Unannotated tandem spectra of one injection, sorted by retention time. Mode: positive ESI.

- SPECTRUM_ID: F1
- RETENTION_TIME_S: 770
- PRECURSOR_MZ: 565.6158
ProductMz	RA
171.0856	939
181.1077	1178
198.1194	881
235.1694	1442
282.3165	10000
283.1573	881
283.3147	1442
299.3532	1903
310.3556	5303
311.3644	2108
327.3882	1516
358.1696	1021
492.2638	832
562.4139	1301
//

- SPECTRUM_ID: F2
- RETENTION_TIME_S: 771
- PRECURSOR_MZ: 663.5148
ProductMz	RA
117.1077	1147
175.1588	874
221.1421	820
384.1953	799
395.3220	867
439.2654	3647
440.2782	1729
495.3361	10000
496.3385	2268
551.4100	5947
552.4011	2411
552.4492	786
607.4708	1550
660.3792	738
//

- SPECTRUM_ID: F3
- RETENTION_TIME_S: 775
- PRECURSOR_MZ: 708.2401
ProductMz	RA
223.0947	5702
225.0912	4537
300.1130	3529
301.1083	3955
355.1230	4436
356.1209	5021
357.1192	10000
358.1217	6310
371.1545	3625
372.1545	4085
373.1544	6112
374.1522	3428
431.1515	5114
432.1497	3607
//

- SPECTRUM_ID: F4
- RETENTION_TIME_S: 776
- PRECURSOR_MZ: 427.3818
ProductMz	RA
114.1172	8329
119.0715	7583
168.1314	8747
181.1903	9416
197.0427	8082
202.0962	9910
204.1015	7583
219.1305	9748
231.1669	8248
235.1544	8163
237.1288	7246
237.1999	10000
336.2647	7498
424.3753	7246
//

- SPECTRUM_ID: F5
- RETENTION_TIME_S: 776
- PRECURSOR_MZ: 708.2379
ProductMz	RA
223.0966	4945
301.1070	4332
355.1185	3819
356.1196	2296
357.1191	10000
358.1192	3616
372.1511	2468
373.1545	4091
374.1587	2578
431.1485	2650
432.1443	2811
551.4060	2317
607.4775	2518
663.5483	3163
//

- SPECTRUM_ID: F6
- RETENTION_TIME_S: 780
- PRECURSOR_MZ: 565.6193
ProductMz	RA
109.0463	767
152.0987	699
181.1169	631
195.0843	774
281.3312	2837
282.3181	8301
283.3227	3049
309.3654	1738
310.3557	10000
311.3607	1188
323.1968	685
327.3842	1799
495.3197	652
563.4316	760
//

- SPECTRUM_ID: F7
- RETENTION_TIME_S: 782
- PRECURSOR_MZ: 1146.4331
ProductMz	RA
239.1314	1237
299.1046	2859
355.1190	10000
356.1223	3025
357.1208	2742
359.0782	2903
360.0709	1067
371.1544	8203
372.1546	4333
373.1450	2493
429.1498	4268
430.1523	2196
445.1837	4260
503.1757	1404
//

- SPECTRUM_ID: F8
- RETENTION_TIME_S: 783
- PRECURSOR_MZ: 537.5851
ProductMz	RA
155.1202	341
194.0487	382
237.1368	405
281.3272	1364
282.2768	316
282.3213	10000
283.3244	1249
299.3481	1733
300.3488	835
342.2594	398
375.1543	341
381.3415	398
453.6591	322
//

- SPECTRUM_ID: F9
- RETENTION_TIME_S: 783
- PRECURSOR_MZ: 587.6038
ProductMz	RA
123.0629	7621
124.0691	6532
129.1205	6532
140.0908	7892
157.1039	7143
224.1991	7010
229.1274	7484
247.0620	6940
250.2125	6599
325.1171	10000
361.3489	6873
437.4223	6599
533.1537	6599
584.3583	7281
//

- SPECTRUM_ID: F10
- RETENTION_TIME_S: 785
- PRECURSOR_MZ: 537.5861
ProductMz	RA
123.0595	329
177.0851	452
192.0893	374
223.1631	411
238.1925	381
247.0499	352
281.3339	2639
282.3186	10000
283.3220	2087
299.3459	1743
300.3577	444
362.1745	426
433.2652	355
485.3623	352
//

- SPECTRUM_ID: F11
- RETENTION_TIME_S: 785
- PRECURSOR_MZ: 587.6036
ProductMz	RA
115.0914	6910
180.1820	5855
225.1588	6449
231.1489	5855
287.1144	6053
323.1276	6119
325.2069	10000
363.3465	7301
380.1998	5723
385.2427	5921
389.1664	6053
439.2551	5396
489.5077	6712
558.1019	5855
//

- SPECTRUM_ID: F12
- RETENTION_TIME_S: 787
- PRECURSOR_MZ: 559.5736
ProductMz	RA
155.1299	6086
166.1148	6461
204.0203	5652
215.0783	6022
251.0817	5652
270.1791	6022
299.1137	6086
302.1035	10000
321.1985	5652
352.2805	6022
373.1656	6461
440.2224	5837
517.3731	8009
557.5353	9255
//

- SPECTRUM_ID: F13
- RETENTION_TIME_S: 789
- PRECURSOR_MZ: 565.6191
ProductMz	RA
103.1343	851
175.0709	684
281.3266	1555
282.3205	10000
283.3221	3726
299.3485	1327
300.3490	845
309.3752	965
310.3577	5161
311.3601	2607
325.1201	710
327.3807	952
453.2240	704
521.2688	751
//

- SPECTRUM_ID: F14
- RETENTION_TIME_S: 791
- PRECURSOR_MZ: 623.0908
ProductMz	RA
289.9863	1002
331.9967	732
394.0305	1716
396.0232	1360
414.0322	1963
416.0434	786
456.0456	1863
458.0426	872
476.0617	2568
478.0578	3910
540.0856	10000
541.0839	1976
558.0966	2896
559.1075	786
//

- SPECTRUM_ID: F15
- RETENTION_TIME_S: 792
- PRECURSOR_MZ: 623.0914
ProductMz	RA
111.0610	1024
209.0011	861
331.9966	2644
334.0061	950
352.0109	1286
354.0038	1024
394.0224	1600
396.0250	1012
414.0366	1123
456.0591	2052
476.0602	2662
478.0566	4449
540.0867	10000
558.0983	4214
//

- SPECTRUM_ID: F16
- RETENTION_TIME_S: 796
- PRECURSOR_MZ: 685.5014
ProductMz	RA
101.0719	6531
145.1245	6704
169.0696	6821
237.1376	6821
255.1920	5954
296.2415	6357
342.0625	8036
359.0757	7862
361.0752	6071
391.2792	6357
459.2361	5837
507.2550	6357
682.3729	10000
683.3629	6010
//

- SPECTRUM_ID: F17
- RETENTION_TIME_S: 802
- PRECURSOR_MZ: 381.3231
ProductMz	RA
112.0916	3057
113.0775	2434
126.1044	2124
127.1143	2141
206.1495	4216
225.1851	2991
234.1428	6211
235.1790	4264
237.1584	2483
263.2117	1978
291.2101	7922
292.2191	4362
336.2735	10000
337.2743	4511
//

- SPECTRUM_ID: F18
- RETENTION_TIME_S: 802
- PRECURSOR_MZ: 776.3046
ProductMz	RA
223.0978	3669
225.0730	1229
285.0518	2004
299.1035	5317
300.1030	1729
355.1215	10000
356.1222	4565
357.1260	1305
359.0779	4915
360.0772	1686
371.1562	5425
372.1637	1614
429.1479	3296
430.1507	1138
//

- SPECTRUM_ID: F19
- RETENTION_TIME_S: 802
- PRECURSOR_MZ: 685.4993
ProductMz	RA
123.0559	5905
127.1302	4465
177.0701	7441
221.1680	7441
223.1094	5348
260.9544	4465
295.2032	4744
303.1297	5397
308.2254	5397
373.1375	4465
385.2059	4698
429.1458	5768
441.1316	5069
683.4055	10000
//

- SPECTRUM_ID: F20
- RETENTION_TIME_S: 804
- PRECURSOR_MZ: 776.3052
ProductMz	RA
223.0953	4370
225.0768	1685
281.0901	1332
285.0512	2590
297.1248	1505
299.1043	6226
300.1064	1412
355.1204	10000
356.1231	3635
357.1209	2101
359.0803	5010
371.1539	3723
372.1539	1534
429.1536	2170
//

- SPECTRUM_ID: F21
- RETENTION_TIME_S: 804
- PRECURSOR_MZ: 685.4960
ProductMz	RA
193.1108	10000
233.2062	6726
247.0670	5822
259.1324	5764
299.1243	6048
347.1789	5370
407.1710	7062
493.0816	5029
497.3419	6385
553.4181	8649
609.4920	5255
617.4780	5990
682.3740	6837
683.3830	6837
//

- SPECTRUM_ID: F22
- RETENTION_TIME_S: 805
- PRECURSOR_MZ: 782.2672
ProductMz	RA
223.0959	8265
285.0529	4114
287.0474	3436
299.1036	6338
301.1043	3318
355.1214	10000
356.1238	8625
357.1203	7150
358.1151	3426
359.0810	3680
359.1148	2866
361.0810	4566
373.1525	3092
431.1456	5217
//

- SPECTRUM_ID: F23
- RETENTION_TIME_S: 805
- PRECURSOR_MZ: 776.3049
ProductMz	RA
167.0789	1805
223.0965	3308
225.0754	1241
281.0901	1284
285.0503	3000
297.1252	1221
299.1049	5757
300.1042	1520
355.1208	10000
356.1227	3240
357.1160	1678
359.0804	4895
371.1563	2915
429.1525	2135
//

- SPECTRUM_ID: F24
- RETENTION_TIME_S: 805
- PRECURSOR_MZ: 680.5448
ProductMz	RA
439.2660	2180
440.2698	478
495.3357	10000
496.3392	2480
551.4095	8662
552.4163	1942
553.4139	850
607.4749	6465
608.4791	2368
609.4921	572
663.5471	3813
664.5522	2166
665.5842	489
677.5034	561
//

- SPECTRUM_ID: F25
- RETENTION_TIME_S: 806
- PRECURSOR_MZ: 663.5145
ProductMz	RA
177.1900	892
270.0201	1359
320.1202	876
439.2672	3142
440.2708	1158
459.1037	1182
495.3394	10000
496.3239	1383
496.3568	1278
551.4001	8208
552.4158	1857
607.4837	2686
608.4738	1736
661.5408	1133
//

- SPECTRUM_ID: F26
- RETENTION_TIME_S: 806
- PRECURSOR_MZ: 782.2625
ProductMz	RA
223.0939	3106
224.0974	3066
225.0732	3027
285.0526	3605
299.1051	6074
300.1053	2469
301.1067	4092
355.1183	7217
356.1262	5994
357.1155	10000
358.1182	4330
359.0784	4151
361.0742	3313
430.1507	2422
//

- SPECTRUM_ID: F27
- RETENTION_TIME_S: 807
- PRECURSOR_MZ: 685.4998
ProductMz	RA
123.0591	4403
197.1013	4438
223.0949	3906
269.0327	4372
305.1314	4601
441.2640	4667
495.3442	5726
496.3479	7319
497.3468	10000
552.4106	6455
553.4130	5365
554.4339	4139
609.4859	7285
665.5509	6653
//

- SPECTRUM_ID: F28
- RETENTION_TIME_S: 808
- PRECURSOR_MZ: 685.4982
ProductMz	RA
227.1682	3951
373.2769	3811
383.0917	4374
440.2834	5176
441.2790	4687
495.3524	4863
496.3342	10000
497.3498	4898
506.2234	3811
553.4100	4338
608.5193	5665
609.4830	5559
665.5430	9479
683.5291	5806
//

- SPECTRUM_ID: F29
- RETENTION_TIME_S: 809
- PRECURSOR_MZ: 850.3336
ProductMz	RA
223.0936	1903
225.0756	1398
239.1284	1365
285.0569	1960
299.1099	3645
355.1214	10000
356.1231	3093
357.1241	1349
359.0808	2397
360.0803	1000
371.1576	2123
372.1597	1337
373.1354	1304
429.1539	1948
//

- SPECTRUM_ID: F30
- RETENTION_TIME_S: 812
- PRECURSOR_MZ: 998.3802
ProductMz	RA
223.0946	1937
239.1316	1346
297.1287	1534
299.1046	3660
355.1224	10000
356.1199	3506
357.1216	1890
359.0774	3474
371.1519	2920
372.1566	1641
373.1360	1443
429.1527	3147
430.1555	1429
445.1854	1494
//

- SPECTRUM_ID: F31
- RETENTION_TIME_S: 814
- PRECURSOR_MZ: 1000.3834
ProductMz	RA
223.0963	2505
299.1052	5586
300.1021	2262
355.1197	10000
356.1224	2512
357.1172	2258
359.0822	3369
361.0818	1948
371.1553	5850
372.1562	2128
373.1551	1420
429.1523	3840
430.1486	1343
445.1787	1970
//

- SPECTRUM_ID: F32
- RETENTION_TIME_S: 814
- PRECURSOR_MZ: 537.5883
ProductMz	RA
109.0790	698
123.0623	840
281.3399	1489
282.3212	10000
283.3262	2281
284.0702	812
286.0810	698
299.3455	1117
331.1933	1022
357.2029	711
403.3259	894
464.2378	731
469.2587	873
485.3813	751
//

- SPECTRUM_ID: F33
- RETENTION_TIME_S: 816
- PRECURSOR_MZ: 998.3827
ProductMz	RA
223.0933	3042
225.0732	1086
281.0933	1295
299.1043	4590
300.1062	1078
355.1194	10000
356.1212	2393
357.1242	1149
359.0780	3787
371.1530	4116
372.1571	1492
373.1380	1370
429.1485	3992
445.1786	1936
//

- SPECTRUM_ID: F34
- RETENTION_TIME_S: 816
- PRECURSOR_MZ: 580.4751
ProductMz	RA
186.1027	6061
196.9004	6061
248.0257	5413
277.0792	6002
282.3202	6296
283.1790	6767
296.3533	5767
333.2054	7647
380.2908	10000
383.2842	5235
391.1625	6412
401.2809	6767
441.2657	5413
577.4501	7060
//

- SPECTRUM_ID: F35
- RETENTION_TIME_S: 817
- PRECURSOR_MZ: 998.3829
ProductMz	RA
223.1000	1334
225.0793	835
285.0531	1056
297.1266	1570
299.1068	2727
355.1221	10000
356.1213	2416
359.0818	2463
371.1521	3787
372.1541	1670
373.1524	1045
429.1478	4307
430.1535	1722
445.1779	1455
//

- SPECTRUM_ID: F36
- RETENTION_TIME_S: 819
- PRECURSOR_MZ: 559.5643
ProductMz	RA
122.0753	9058
173.1092	6302
205.1473	6302
207.1043	7537
262.0413	7683
280.2681	10000
289.1654	7683
290.1520	6881
296.0813	7899
301.1059	6524
322.2881	9854
340.2962	7028
363.3422	6741
557.5074	7174
//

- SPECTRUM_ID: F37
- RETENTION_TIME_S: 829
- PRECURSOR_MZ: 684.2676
ProductMz	RA
149.0654	2468
167.0785	2400
221.1214	2274
225.0773	4092
239.1286	6606
299.1003	2639
341.0677	2537
355.1200	3623
359.0822	10000
429.1432	3989
430.1526	2800
608.4802	2583
681.3690	5132
682.3696	4114
//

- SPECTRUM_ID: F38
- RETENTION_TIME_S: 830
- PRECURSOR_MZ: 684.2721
ProductMz	RA
167.0775	2720
225.0746	3262
239.1295	4785
299.1041	2637
341.0634	4402
355.1181	4719
356.1248	1971
359.0777	10000
360.0764	2878
361.0851	1748
429.1476	2935
431.1473	1748
495.3272	1757
681.3713	3430
//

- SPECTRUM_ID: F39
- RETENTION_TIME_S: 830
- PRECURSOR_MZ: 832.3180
ProductMz	RA
149.0693	2288
167.0797	2549
221.1139	1711
239.1322	3079
240.1309	2625
299.1040	10000
355.1221	8159
356.1216	3579
357.1210	3027
359.0698	2310
360.0807	2264
415.0924	2803
429.1504	2742
503.1753	1980
//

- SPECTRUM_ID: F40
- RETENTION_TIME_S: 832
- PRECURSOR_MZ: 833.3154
ProductMz	RA
167.0801	2788
221.1188	1349
225.0730	1940
239.1292	5220
299.1035	5430
300.1033	1235
355.1213	10000
356.1212	2727
357.1166	1538
359.0841	2954
360.0782	1221
373.1411	1538
415.0973	2423
429.1498	1652
//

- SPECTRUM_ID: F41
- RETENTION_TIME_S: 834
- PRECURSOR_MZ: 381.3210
ProductMz	RA
178.1097	2876
182.1426	2765
206.1425	6232
225.1890	3229
234.1451	9334
235.1482	3359
237.1647	2838
268.1600	2301
269.0525	2133
279.2103	5251
291.2111	9577
322.2538	2506
336.2780	10000
337.2756	4453
//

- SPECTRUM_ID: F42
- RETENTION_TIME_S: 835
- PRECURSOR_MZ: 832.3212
ProductMz	RA
167.0782	2661
225.0750	1746
239.1292	6069
281.0895	1915
285.0526	1534
299.1050	7378
355.1211	10000
356.1215	3591
357.1177	2479
359.0798	2876
373.1345	1251
415.0969	2246
416.0954	1368
429.1524	1407
//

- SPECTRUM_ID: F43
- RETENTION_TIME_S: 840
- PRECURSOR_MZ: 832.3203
ProductMz	RA
167.0793	1962
221.1172	1406
225.0752	1517
239.1279	4341
281.0914	1578
285.0521	1061
299.1041	6426
300.1039	1376
355.1216	10000
356.1225	3650
357.1194	1965
359.0808	2382
415.0959	1758
429.1517	1522
//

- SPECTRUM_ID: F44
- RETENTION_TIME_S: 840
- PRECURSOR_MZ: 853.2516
ProductMz	RA
167.0766	3120
223.0978	5820
225.0715	2539
297.1257	3022
300.1120	2732
301.1060	2588
355.1221	9663
356.1226	10000
357.1226	3923
359.0844	8647
371.1556	4597
372.1437	2605
429.1548	2507
851.6553	2766
//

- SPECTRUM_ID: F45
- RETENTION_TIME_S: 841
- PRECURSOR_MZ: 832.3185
ProductMz	RA
167.0794	1881
221.1158	1232
225.0759	1654
239.1290	4419
285.0492	1063
299.1045	5654
300.1049	1207
355.1208	10000
356.1222	2966
357.1202	1805
359.0815	1938
373.1349	1013
415.0973	1643
429.1504	1666
//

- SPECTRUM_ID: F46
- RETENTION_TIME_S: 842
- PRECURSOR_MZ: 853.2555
ProductMz	RA
223.0921	3066
285.0524	5249
297.1210	3325
299.1045	7500
300.0984	2900
355.1199	10000
356.1232	4067
357.1159	5132
358.1169	2542
359.0762	4041
371.1571	5190
373.1418	3159
429.1460	2067
430.1476	2134
//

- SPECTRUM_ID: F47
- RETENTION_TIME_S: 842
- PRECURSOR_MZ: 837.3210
ProductMz	RA
167.0796	2761
239.1283	4944
240.1308	3569
241.1265	2375
299.1037	6558
300.1067	4343
301.1020	3513
355.1204	10000
356.1238	7456
357.1202	5605
358.1203	2747
361.0789	3201
416.1010	2642
417.0937	2600
//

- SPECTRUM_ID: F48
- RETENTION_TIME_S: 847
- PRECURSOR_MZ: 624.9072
ProductMz	RA
158.9884	973
216.9510	1289
218.9489	553
226.9858	2732
394.0256	320
478.0592	676
540.0845	1338
558.0964	574
622.1182	10000
623.1259	1509
//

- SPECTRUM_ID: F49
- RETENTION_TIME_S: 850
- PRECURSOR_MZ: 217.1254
ProductMz	RA
136.1000	4114
137.1304	6745
148.1023	5031
157.0618	4172
161.1186	5200
171.1192	10000
174.1310	5542
176.1415	4973
177.1370	6914
187.1529	4631
188.1080	4516
197.1357	7371
200.1510	9947
215.1621	4458
//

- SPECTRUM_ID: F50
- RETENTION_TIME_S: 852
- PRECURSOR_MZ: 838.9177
ProductMz	RA
158.9869	1153
226.9841	10000
227.9857	386
294.9817	1206
362.9789	4155
430.9758	3657
498.9756	811
566.9686	624
837.3129	1068
//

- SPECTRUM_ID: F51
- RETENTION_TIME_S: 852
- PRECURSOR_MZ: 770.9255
ProductMz	RA
158.9861	1146
226.9838	10000
294.9803	430
362.9784	2935
430.9767	1841
//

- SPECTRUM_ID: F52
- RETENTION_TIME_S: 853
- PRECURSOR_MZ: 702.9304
ProductMz	RA
158.9866	2280
226.9842	10000
227.9864	396
294.9824	524
362.9779	1475
430.9764	803
//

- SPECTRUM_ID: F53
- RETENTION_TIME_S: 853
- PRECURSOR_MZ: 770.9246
ProductMz	RA
158.9865	1820
226.9839	10000
227.9896	311
294.9811	642
362.9781	2317
430.9781	1544
//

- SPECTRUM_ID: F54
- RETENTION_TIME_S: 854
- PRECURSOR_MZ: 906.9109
ProductMz	RA
158.9868	1268
226.9842	10000
294.9803	1289
362.9784	5571
430.9765	4749
431.9766	444
498.9723	2069
566.9716	1157
634.9724	800
702.9546	321
//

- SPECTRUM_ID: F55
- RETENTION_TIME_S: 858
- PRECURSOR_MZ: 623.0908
ProductMz	RA
269.9738	630
332.0029	1061
352.0152	821
394.0258	2467
414.0383	1368
416.0296	906
456.0572	1463
476.0667	1305
477.0599	615
478.0586	2946
540.0845	10000
541.0897	1100
558.0950	3562
559.1031	943
//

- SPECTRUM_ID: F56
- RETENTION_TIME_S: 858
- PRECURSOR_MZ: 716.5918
ProductMz	RA
97.1142	340
121.1144	331
164.0320	393
219.2428	383
237.2567	1124
265.2896	470
280.2993	645
308.3438	423
311.3019	451
572.5502	497
575.5883	10000
576.5916	4275
577.6003	1725
713.6078	352
//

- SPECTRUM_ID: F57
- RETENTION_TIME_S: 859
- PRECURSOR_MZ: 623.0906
ProductMz	RA
291.9818	624
331.9992	1302
352.0137	800
394.0271	2362
414.0363	887
416.0323	1820
456.0549	1527
458.0504	748
476.0645	2144
478.0592	3305
494.0835	763
540.0835	10000
541.0850	1470
558.0978	2921
//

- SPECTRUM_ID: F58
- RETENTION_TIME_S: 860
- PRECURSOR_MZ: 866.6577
ProductMz	RA
97.1131	378
140.0874	336
154.0477	558
188.1228	994
206.1356	699
209.1134	386
220.0696	537
233.2685	410
563.5822	10000
564.5828	4253
565.5905	1053
566.5767	357
782.6453	663
848.6804	555
//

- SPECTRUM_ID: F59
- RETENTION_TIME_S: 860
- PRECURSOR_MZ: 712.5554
ProductMz	RA
120.9828	836
164.0326	1580
237.2538	726
415.2828	640
549.5790	1127
550.5688	1151
568.5643	687
571.5508	2482
572.5627	993
575.5837	10000
576.5779	892
589.5504	673
669.5421	1604
670.5435	959
//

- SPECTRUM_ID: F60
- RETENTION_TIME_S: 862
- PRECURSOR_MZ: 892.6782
ProductMz	RA
135.1380	442
188.1212	540
206.1322	1118
220.0654	551
273.1292	405
286.1078	460
326.1129	1143
589.6033	10000
590.6106	3113
591.5712	544
591.6169	1322
712.1268	420
808.6616	687
809.6465	540
//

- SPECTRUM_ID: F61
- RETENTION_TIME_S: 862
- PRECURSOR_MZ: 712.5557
ProductMz	RA
120.9815	971
141.1544	797
164.0302	1102
219.2367	953
223.1824	698
413.2703	698
451.2268	753
455.2277	760
549.5658	1146
550.5579	909
571.5501	1307
575.5871	10000
576.5911	1009
670.5434	729
//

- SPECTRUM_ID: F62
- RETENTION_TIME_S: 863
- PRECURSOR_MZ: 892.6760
ProductMz	RA
151.1640	549
188.1183	1300
220.0648	1295
247.9805	549
326.1018	1139
339.3308	892
523.0496	544
589.6017	10000
589.7501	559
590.6042	3931
591.6208	2178
595.1955	676
668.2078	595
865.4548	615
//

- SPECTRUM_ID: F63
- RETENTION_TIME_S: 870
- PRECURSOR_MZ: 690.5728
ProductMz	RA
111.1309	731
115.9814	577
198.1189	589
222.2591	654
237.2480	504
239.2701	658
254.3008	444
280.3075	561
496.3244	464
549.5657	10000
550.5134	508
550.5710	3738
551.5815	1642
626.8776	492
//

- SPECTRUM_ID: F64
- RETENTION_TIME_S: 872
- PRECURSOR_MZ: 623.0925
ProductMz	RA
289.9861	1089
332.0036	1130
352.0108	1194
394.0261	2834
396.0197	683
414.0348	1803
416.0292	1384
456.0549	1989
476.0611	2424
478.0600	4310
479.0474	690
540.0848	10000
541.0920	1287
558.0969	3445
//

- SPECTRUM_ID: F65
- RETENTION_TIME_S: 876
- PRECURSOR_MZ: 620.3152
ProductMz	RA
289.9823	702
332.0012	1038
352.0130	728
394.0289	2200
396.0257	495
414.0353	1141
416.0322	1406
456.0522	1920
458.0513	535
476.0661	1621
478.0567	3533
540.0856	10000
541.0865	1089
558.0985	2981
//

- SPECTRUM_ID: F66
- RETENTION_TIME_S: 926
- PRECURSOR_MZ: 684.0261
ProductMz	RA
107.0653	863
136.0956	657
173.0096	623
173.1465	718
245.1139	674
412.7251	629
448.7303	690
567.7687	651
573.8631	646
598.0272	746
622.1236	10000
623.1185	1191
630.2511	623
661.8462	651
//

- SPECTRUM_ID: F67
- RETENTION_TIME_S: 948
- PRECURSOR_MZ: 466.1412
ProductMz	RA
152.0830	602
153.0664	660
158.1156	593
178.0954	6851
190.0994	3250
191.1070	620
208.1131	6826
209.1194	876
213.0406	699
236.1107	2908
254.1257	10000
255.1288	1381
297.1776	690
415.2739	611
//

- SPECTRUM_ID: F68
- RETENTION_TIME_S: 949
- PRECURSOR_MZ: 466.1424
ProductMz	RA
178.0966	4644
180.0850	502
190.1005	3591
191.0993	550
208.1119	7534
236.1113	1292
254.1257	10000
255.1317	852
266.1866	430
332.8614	385
363.7390	502
374.7384	461
379.1703	505
379.2644	447
//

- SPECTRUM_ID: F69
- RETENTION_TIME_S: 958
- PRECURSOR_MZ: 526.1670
ProductMz	RA
128.0898	831
138.0795	968
141.0903	918
152.0773	10000
164.0815	844
176.0847	3708
194.0967	2761
218.0993	943
278.1261	1625
296.1405	2078
314.1548	8169
315.1619	906
317.1956	924
415.4273	844
//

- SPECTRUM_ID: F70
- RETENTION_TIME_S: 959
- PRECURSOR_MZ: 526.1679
ProductMz	RA
135.0505	1105
147.0968	936
152.0778	10000
153.0839	1427
176.0845	2703
192.1270	858
194.0943	6372
225.1554	891
278.1299	2720
296.1403	2961
297.1435	999
314.1538	8716
315.1527	1117
359.2163	1055
//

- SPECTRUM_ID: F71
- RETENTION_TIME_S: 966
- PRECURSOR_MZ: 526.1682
ProductMz	RA
152.0770	10000
153.0775	1104
176.0796	903
194.0968	7314
195.1031	597
214.1048	569
218.0991	783
230.1026	699
260.1137	789
278.1287	3242
296.1394	1965
314.1560	7231
315.1615	1885
349.2102	471
//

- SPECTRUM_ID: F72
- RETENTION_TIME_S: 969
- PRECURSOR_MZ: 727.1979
ProductMz	RA
111.0577	392
135.0504	464
152.0780	10000
153.0868	1116
193.1185	392
219.1152	374
364.1196	3696
448.3701	371
468.2536	399
496.2780	378
540.0781	496
622.1286	502
644.0994	457
682.7342	374
//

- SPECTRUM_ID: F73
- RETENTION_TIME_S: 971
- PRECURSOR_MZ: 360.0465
ProductMz	RA
130.1084	1222
139.1005	865
152.0795	10000
159.0988	923
177.0168	771
185.1534	887
197.1576	786
213.1188	749
254.9032	742
306.0453	895
313.2439	749
328.0500	1113
331.9141	931
358.1785	786
//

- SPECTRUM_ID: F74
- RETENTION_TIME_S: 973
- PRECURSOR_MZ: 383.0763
ProductMz	RA
135.0496	1863
136.0882	947
136.9527	2340
152.0800	10000
153.0732	1814
154.0561	988
168.1040	1077
174.0621	2324
177.1297	1230
288.0198	2720
306.0371	4390
308.0515	1360
324.0434	1125
352.4128	1101
//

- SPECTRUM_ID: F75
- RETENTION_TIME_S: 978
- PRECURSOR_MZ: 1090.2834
ProductMz	RA
152.0766	5703
175.0669	628
306.0984	570
314.1534	692
364.1170	10000
365.1196	2549
386.0981	669
526.1967	651
583.5230	553
630.1620	564
722.0375	564
727.2290	2805
728.2301	1117
995.7306	634
//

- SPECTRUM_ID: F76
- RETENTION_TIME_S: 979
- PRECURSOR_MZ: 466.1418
ProductMz	RA
152.0781	2805
178.0978	4272
179.0953	552
190.0989	4014
191.1040	897
208.1161	5342
209.1135	474
229.1443	497
236.1116	1958
237.1186	424
254.1246	10000
255.1291	1025
398.2439	431
404.2050	486
//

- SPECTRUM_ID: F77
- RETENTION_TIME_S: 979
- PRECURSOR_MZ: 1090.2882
ProductMz	RA
120.9845	866
135.0457	563
152.0779	9653
254.1221	996
364.1178	10000
365.1227	1460
366.1279	576
386.1066	903
408.1057	606
509.2102	600
647.1614	619
727.2303	2252
728.2395	1169
741.4434	631
//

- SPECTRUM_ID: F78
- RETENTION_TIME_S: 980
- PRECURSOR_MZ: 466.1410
ProductMz	RA
152.0786	2155
153.0819	790
178.0964	7188
179.0988	1432
190.1011	3362
191.1069	805
206.0790	576
208.1133	6948
209.1049	810
236.1154	1340
237.1136	637
254.1238	10000
255.1310	2098
457.5024	627
//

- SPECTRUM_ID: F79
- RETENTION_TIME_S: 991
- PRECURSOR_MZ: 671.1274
ProductMz	RA
152.0759	1423
174.0694	767
198.1261	575
224.1190	679
235.0307	964
253.0399	685
296.1356	563
347.0765	10000
348.0733	1080
364.1184	662
398.7078	587
463.1503	581
520.2946	784
622.1196	1121
//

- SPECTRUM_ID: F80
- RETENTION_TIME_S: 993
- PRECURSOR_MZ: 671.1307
ProductMz	RA
98.0460	491
119.0264	696
125.0911	419
136.0827	436
152.0796	1501
199.0790	424
217.0182	503
235.0334	789
246.1923	600
347.0772	10000
348.0763	520
381.0642	470
541.6863	466
623.1202	1396
//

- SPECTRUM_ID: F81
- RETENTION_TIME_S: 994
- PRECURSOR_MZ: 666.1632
ProductMz	RA
97.0416	1851
136.0851	632
152.0585	576
168.0891	886
224.1102	970
301.1935	581
325.0862	4153
347.0799	734
421.7685	604
475.0394	717
578.9443	609
622.1206	10000
623.1226	1134
631.0151	593
//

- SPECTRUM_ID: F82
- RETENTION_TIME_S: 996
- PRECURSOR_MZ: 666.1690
ProductMz	RA
97.0408	3440
152.0771	2268
213.0427	1782
227.1018	818
279.1448	846
325.0886	3481
347.0763	930
369.0520	1061
495.1992	922
540.0881	901
553.2021	804
622.1190	10000
623.1254	1588
631.3663	784
//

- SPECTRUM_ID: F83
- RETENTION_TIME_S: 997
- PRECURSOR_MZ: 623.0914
ProductMz	RA
289.9841	913
332.0011	1307
352.0097	955
394.0272	2202
396.0242	638
414.0355	1512
416.0321	1532
456.0536	2147
458.0506	750
476.0605	2672
478.0591	4235
540.0836	10000
541.0842	1373
558.0970	3747
//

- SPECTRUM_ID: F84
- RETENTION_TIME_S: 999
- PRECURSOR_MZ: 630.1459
ProductMz	RA
95.0372	1888
97.0393	803
112.0671	10000
163.0817	748
173.0829	716
236.1130	708
254.1143	645
303.0135	700
306.0925	1951
352.2091	677
381.0446	850
402.9143	905
483.4831	803
532.1991	1724
//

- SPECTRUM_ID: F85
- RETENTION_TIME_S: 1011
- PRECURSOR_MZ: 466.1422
ProductMz	RA
102.0688	608
112.0683	958
142.9609	968
152.0774	1694
165.0187	688
178.0960	5552
190.0998	5645
208.1123	6157
209.1127	974
236.1121	3711
254.1261	10000
255.1278	2211
344.4195	850
347.0834	694
//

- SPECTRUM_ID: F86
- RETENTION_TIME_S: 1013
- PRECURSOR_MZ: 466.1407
ProductMz	RA
112.0652	973
113.0691	986
136.0821	813
140.0595	710
152.0770	934
178.0972	4507
179.1004	1140
190.0974	3835
191.1002	1287
208.1120	3848
236.1109	2771
254.1268	10000
255.1263	1318
369.0608	973
//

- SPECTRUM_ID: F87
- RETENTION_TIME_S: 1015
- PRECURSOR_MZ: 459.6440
ProductMz	RA
112.0660	4368
136.0831	8662
137.0779	1378
152.0796	10000
153.0607	1116
153.1017	892
195.0212	884
196.1009	924
211.0946	1044
250.1491	1075
251.1340	956
325.0900	1100
347.0647	1459
348.1232	2598
//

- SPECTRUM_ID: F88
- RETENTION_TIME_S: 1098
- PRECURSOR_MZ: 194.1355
ProductMz	RA
105.0851	504
107.0639	5557
108.0661	705
135.0627	10000
136.0673	1267
153.0226	450
//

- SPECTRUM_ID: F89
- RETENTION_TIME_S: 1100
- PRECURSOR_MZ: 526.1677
ProductMz	RA
97.0398	468
110.0479	413
127.0584	454
136.0772	401
152.0775	10000
153.0634	639
153.0816	537
176.0802	765
188.0892	397
213.0475	1140
278.1309	669
296.1351	1538
314.1569	3291
315.1722	464
//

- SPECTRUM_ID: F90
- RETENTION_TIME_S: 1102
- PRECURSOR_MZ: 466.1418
ProductMz	RA
152.0793	1002
178.0966	3948
179.1035	618
190.0984	3672
191.1025	778
208.1139	5269
208.1576	622
209.1129	920
227.1407	644
236.1120	3357
254.1243	10000
255.1323	1521
256.1104	562
261.1354	536
//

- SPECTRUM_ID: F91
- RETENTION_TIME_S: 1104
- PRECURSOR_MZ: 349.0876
ProductMz	RA
97.0440	435
108.0142	526
136.0800	1274
137.0647	10000
138.0693	983
152.0772	1927
166.1150	462
176.0833	568
189.1209	462
255.1541	648
256.9991	467
265.1996	467
305.1856	462
324.0524	531
//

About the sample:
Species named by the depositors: Colostethus panamansis
Mass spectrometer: maXis
Medium: R2A broth
Extract: ethyl acetate
Setting: dorsal skin
Dataset: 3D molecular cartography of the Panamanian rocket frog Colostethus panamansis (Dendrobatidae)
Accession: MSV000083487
